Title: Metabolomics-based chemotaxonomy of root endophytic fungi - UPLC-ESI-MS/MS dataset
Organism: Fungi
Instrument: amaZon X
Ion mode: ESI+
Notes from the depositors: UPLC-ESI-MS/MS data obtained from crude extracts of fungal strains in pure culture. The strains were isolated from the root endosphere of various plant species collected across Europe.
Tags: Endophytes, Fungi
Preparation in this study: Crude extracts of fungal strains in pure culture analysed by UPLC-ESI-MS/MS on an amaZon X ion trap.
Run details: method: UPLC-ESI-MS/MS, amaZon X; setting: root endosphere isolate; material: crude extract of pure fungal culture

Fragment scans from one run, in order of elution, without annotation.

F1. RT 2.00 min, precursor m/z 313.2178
mz[295.172] = 100
mz[293.248] = 43
mz[294.089] = 43
mz[297.210] = 41
mz[145.002] = 33
mz[296.183] = 32
mz[227.098] = 31
mz[277.272] = 27
mz[111.130] = 25
mz[205.039] = 22

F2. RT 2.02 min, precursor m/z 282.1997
mz[180.013] = 100
mz[247.227] = 42
mz[265.191] = 34
mz[135.158] = 20
mz[263.218] = 15
mz[133.061] = 15
mz[181.100] = 14
mz[182.091] = 12
mz[237.056] = 9
mz[264.135] = 9

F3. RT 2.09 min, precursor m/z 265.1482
mz[206.120] = 100
mz[114.100] = 53
mz[247.152] = 43
mz[245.126] = 37
mz[205.102] = 27
mz[131.119] = 26
mz[223.178] = 22
mz[113.111] = 18
mz[246.079] = 17
mz[175.019] = 12

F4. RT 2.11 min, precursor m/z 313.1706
mz[295.177] = 100
mz[293.151] = 41
mz[297.185] = 38
mz[267.175] = 28
mz[296.057] = 23
mz[297.826] = 23
mz[277.132] = 20
mz[172.179] = 16
mz[191.087] = 15
mz[175.990] = 14

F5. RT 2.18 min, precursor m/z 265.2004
mz[206.092] = 100
mz[131.087] = 69
mz[245.143] = 61
mz[114.129] = 59
mz[223.142] = 40
mz[247.113] = 36
mz[205.140] = 32
mz[246.184] = 15
mz[113.034] = 13
mz[201.199] = 13

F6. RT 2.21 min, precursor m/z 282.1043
mz[180.062] = 100
mz[247.258] = 37
mz[263.160] = 21
mz[265.211] = 19
mz[181.083] = 12
mz[177.145] = 9
mz[135.171] = 9
mz[182.056] = 8
mz[153.029] = 8
mz[149.160] = 8

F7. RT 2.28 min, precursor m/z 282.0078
mz[180.033] = 100
mz[247.203] = 33
mz[265.250] = 28
mz[153.055] = 12
mz[263.212] = 10
mz[237.061] = 8
mz[135.142] = 8
mz[248.211] = 8
mz[163.106] = 7
mz[181.062] = 7

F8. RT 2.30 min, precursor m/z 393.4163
mz[268.127] = 100
mz[377.318] = 65
mz[376.320] = 47
mz[251.106] = 40
mz[375.261] = 35
mz[269.188] = 33
mz[374.741] = 21
mz[335.225] = 19
mz[270.154] = 16
mz[374.082] = 16

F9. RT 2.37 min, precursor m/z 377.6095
mz[251.133] = 100
mz[171.077] = 31
mz[361.300] = 25
mz[159.105] = 23
mz[155.049] = 19
mz[157.119] = 17
mz[197.097] = 17
mz[336.923] = 15
mz[293.097] = 15
mz[253.251] = 14

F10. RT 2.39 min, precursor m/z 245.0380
mz[120.040] = 100
mz[217.057] = 71
mz[215.096] = 59
mz[227.070] = 49
mz[224.992] = 43
mz[229.110] = 41
mz[171.105] = 40
mz[226.022] = 40
mz[161.080] = 40
mz[187.159] = 39

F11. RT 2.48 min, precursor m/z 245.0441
mz[199.124] = 100
mz[120.070] = 99
mz[215.084] = 98
mz[217.051] = 98
mz[173.080] = 64
mz[225.081] = 62
mz[225.897] = 62
mz[186.906] = 56
mz[227.157] = 49
mz[224.741] = 46

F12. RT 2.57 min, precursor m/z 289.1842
mz[271.088] = 100
mz[211.076] = 33
mz[241.044] = 21
mz[134.116] = 13
mz[271.977] = 12
mz[243.101] = 9
mz[253.044] = 9
mz[107.083] = 9
mz[253.743] = 7
mz[242.099] = 7
